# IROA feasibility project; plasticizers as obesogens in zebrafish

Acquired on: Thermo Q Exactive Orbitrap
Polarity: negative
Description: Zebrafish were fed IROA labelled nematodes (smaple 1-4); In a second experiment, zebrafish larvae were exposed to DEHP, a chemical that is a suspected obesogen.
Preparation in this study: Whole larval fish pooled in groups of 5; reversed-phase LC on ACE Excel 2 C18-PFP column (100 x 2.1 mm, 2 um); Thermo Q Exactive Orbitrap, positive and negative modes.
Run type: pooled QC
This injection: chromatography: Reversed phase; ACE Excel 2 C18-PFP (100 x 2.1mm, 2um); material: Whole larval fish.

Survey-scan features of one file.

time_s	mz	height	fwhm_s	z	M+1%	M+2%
546	248.990	6.6e4	2	-	-	-
546	288.619	9.3e4	2	2	34	-
546	273.123	8.7e4	2	1	18	-
546	113.989	8.0e4	47	-	-	-
547	269.151	2.4e5	3	1	16	6
547	92.025	6.2e4	12	-	-	-
547	287.151	1.1e5	2	1	15	-
547	299.112	4.2e5	2	1	13	2
547	485.168	9.5e4	2	1	29	-
547	361.081	7.8e4	2	1	12	-
547	229.107	4.0e5	3	1	11	-
547	119.050	1.8e5	2	1	6	-
547	266.995	1.5e5	2	1	11	-
548	541.265	6.2e4	2	1	30	-
548	289.166	4.1e5	2	1	17	2
548	245.103	1.3e5	2	1	11	-
548	329.055	1.4e5	2	1	17	-
548	92.007	8.7e4	6	-	-	-
548	335.072	6.4e4	2	1	20	-
549	345.154	1.7e5	2	1	17	-
549	383.152	1.6e5	2	1	20	5
549	155.071	6.7e4	3	-	-	-
549	411.129	2.1e5	4	1	20	-
549	102.956	1.6e5	25	-	-	-
549	231.077	1.3e5	2	1	12	-
550	242.114	8.4e4	2	-	-	-
550	174.056	6.2e4	2	-	-	-
551	211.018	2.5e5	2	1	7	7
551	164.036	2.3e5	2	1	10	-
551	203.129	1.4e5	2	-	-	-
551	273.044	7.4e4	2	-	-	-
551	259.029	1.4e5	2	1	12	-
551	225.572	1.4e5	3	-	-	-
551	92.007	9.3e4	4	-	-	-
551	389.092	2.5e5	2	1	18	-
551	363.015	6.8e4	2	-	-	-
551	239.075	5.2e5	2	2	27	-
551	387.185	5.0e5	2	1	21	7
551	83.049	4.8e5	2	1	3	-
551	361.081	4.4e5	2	1	15	-
551	367.098	3.3e5	2	1	14	-
551	553.225	1.9e5	2	1	31	-
551	541.265	1.8e5	2	1	26	-
551	331.047	7.1e4	2	-	-	-
552	127.040	1.2e5	2	-	-	-
552	81.034	9.3e4	2	-	-	-
552	275.130	7.8e4	2	-	-	-
552	365.133	7.4e4	1	-	-	-
552	289.083	4.4e5	2	1	11	31
552	189.113	2.3e5	3	-	-	-
552	71.049	2.1e5	2	-	-	-
552	547.208	1.7e5	2	1	26	-
552	272.071	1.3e5	2	-	-	-
552	277.129	9.5e4	2	-	-	-
552	429.070	7.6e4	3	-	-	-
552	245.139	2.9e5	2	1	15	-
552	248.111	1.1e5	2	-	-	-
552	316.100	1.0e5	2	-	-	-
552	329.099	1.0e5	2	-	-	-
552	230.764	6.7e4	1	-	-	-
552	256.129	2.5e5	2	-	-	-
552	231.490	1.4e5	1	-	-	-
552	230.752	1.0e5	1	-	-	-
552	335.649	8.5e4	1	2	39	-
552	245.092	5.0e5	2	1	15	-
552	153.092	2.5e5	2	1	14	-
552	463.192	1.4e5	1	-	-	-
552	162.839	9.2e4	1	-	-	-
552	112.040	8.2e4	1	-	-	-
552	201.133	6.3e4	1	-	-	-
553	441.209	3.6e5	1	1	20	-
553	277.066	1.6e5	1	-	-	-
553	160.842	1.1e5	1	-	-	-
553	271.050	4.5e5	1	-	-	-
553	211.098	2.0e5	2	-	-	-
553	245.056	2.3e5	1	-	-	-
553	307.057	1.2e5	1	-	-	-
553	247.053	8.8e4	1	-	-	-
553	243.123	2.4e5	2	-	-	-
554	376.205	2.8e5	2	-	-	-
554	231.034	2.0e5	2	-	-	-
554	349.202	1.0e5	1	-	-	-
554	441.147	3.1e5	4	-	-	-
554	94.980	7.5e4	2	-	-	-
554	224.077	3.0e5	3	-	-	-
554	429.122	1.4e5	3	-	-	-
554	143.108	1.1e5	2	-	-	-
554	169.087	3.3e5	2	-	-	-
554	165.019	1.3e5	2	-	-	-
555	71.012	1.7e5	2	-	-	-
555	435.132	5.1e5	3	-	-	-
555	303.109	3.3e5	2	-	-	-
555	436.135	2.6e5	3	-	-	-
555	293.013	2.4e5	2	-	-	-
555	275.103	2.1e5	2	-	-	-
555	185.083	2.0e5	3	-	-	-
555	245.056	2.3e5	2	-	-	-
556	645.215	9.0e4	1	-	-	-
556	96.960	8.0e4	26	-	-	-
556	287.610	1.4e5	2	2	29	-
556	307.056	1.0e5	1	-	-	-
556	242.997	3.3e5	2	1	9	-
556	277.066	2.9e5	2	-	-	-
556	159.103	7.6e4	1	-	-	-
556	160.842	7.4e4	2	-	-	-
556	109.041	7.2e4	7	-	-	-
556	211.098	4.5e5	2	1	13	-
556	339.036	8.2e4	1	1	26	-
557	239.085	5.1e5	2	2	23	-
557	413.166	7.0e4	1	-	-	-
557	241.106	1.3e5	2	1	10	-
557	112.999	6.8e4	11	-	-	-
557	303.076	6.5e4	2	-	-	-
557	245.066	4.8e5	3	2	28	-
557	145.087	3.1e5	3	1	8	-
557	287.151	1.3e5	2	1	17	-
558	171.103	4.8e5	2	1	9	-
558	295.064	1.1e5	2	1	13	-
558	245.012	4.5e5	2	1	11	4
558	301.060	6.2e4	2	1	13	-
559	231.124	2.8e5	3	1	13	-
559	514.286	8.0e4	2	1	31	10
559	233.043	1.3e5	2	1	12	-
559	227.002	1.1e5	3	1	10	-
559	121.066	8.0e4	2	1	10	-
559	280.975	6.2e4	2	1	14	-
559	445.209	7.7e4	2	1	25	-
560	229.017	1.2e5	2	1	11	-
560	259.119	1.6e5	3	1	15	-
560	288.620	1.2e5	2	2	19	-
560	287.611	6.6e4	2	2	39	-
561	327.143	7.7e4	2	1	15	-
562	229.107	1.3e5	2	1	12	-
562	281.101	1.5e5	2	1	13	-
562	317.115	2.6e5	2	1	18	-
562	269.139	1.3e5	3	1	17	-
562	231.160	9.4e4	2	1	15	-
562	199.097	8.5e4	14	-	-	-
562	253.108	6.2e4	2	1	16	-
562	242.997	3.8e5	2	1	12	4
562	273.123	1.1e5	2	1	23	-
562	146.961	1.1e5	25	-	-	-
563	204.067	2.6e5	3	1	13	-
563	215.128	1.4e5	3	1	10	-
563	239.129	6.6e4	2	1	16	-
563	104.954	6.2e4	24	-	-	-
563	164.927	1.6e5	24	-	-	-
563	282.992	1.1e5	2	1	14	-
563	200.092	1.0e5	3	1	9	-
564	102.956	1.7e5	25	-	-	-
564	286.116	7.2e4	2	2	31	-
564	541.266	1.2e5	2	1	26	7
564	303.181	1.1e5	4	1	16	-
565	183.103	9.7e4	2	1	13	-
565	201.114	9.0e4	3	1	13	-
565	167.035	2.9e5	3	1	9	-
565	287.151	1.9e5	2	1	15	-
565	158.979	9.9e4	24	-	-	-
566	215.092	1.7e5	2	1	11	-
566	303.007	9.3e4	2	1	12	34
566	399.146	2.3e5	2	1	22	6
566	244.042	1.4e5	3	-	-	-
566	381.023	9.1e4	2	1	14	-
566	375.007	8.6e4	2	1	13	-
566	217.108	7.8e4	3	1	9	-
566	79.956	6.9e4	2	-	-	-
567	219.028	1.3e5	2	1	12	-
567	182.989	3.8e5	3	1	4	-
567	217.017	2.0e5	2	1	9	-
567	451.139	1.1e5	2	1	23	-
567	228.994	7.8e4	3	-	-	-
568	413.201	6.3e4	2	1	28	10
568	257.139	1.7e5	3	1	14	-
568	175.960	7.8e4	25	-	-	-
568	112.989	6.2e4	4	-	-	-
569	259.119	7.3e4	3	1	13	-
569	243.077	6.7e4	2	1	15	-
569	214.144	2.6e5	2	1	10	-
569	387.185	1.8e5	2	1	20	9
569	343.213	8.1e4	5	1	20	-
569	180.973	1.6e5	24	-	-	-
569	495.225	1.5e5	2	1	28	6
570	242.943	2.3e5	24	-	-	-
570	259.155	3.2e5	2	1	14	-
570	227.093	1.2e5	3	1	15	-
571	257.104	7.8e4	3	1	13	-
571	223.007	2.4e5	2	1	11	6
571	385.170	1.6e5	2	1	23	6
571	343.086	8.2e4	2	1	19	-
571	229.017	2.6e5	2	1	10	5
571	217.017	2.3e5	2	1	8	4
571	160.040	6.8e4	3	-	-	-
572	229.107	6.6e4	3	1	11	-
572	89.024	1.3e5	27	-	-	-
572	311.112	1.1e5	3	1	15	-
573	211.098	1.6e5	4	1	14	-
573	541.266	1.4e5	2	1	27	8
573	195.066	7.4e4	2	1	12	-
573	303.076	2.1e5	2	1	14	-
573	309.092	1.4e5	2	1	12	-
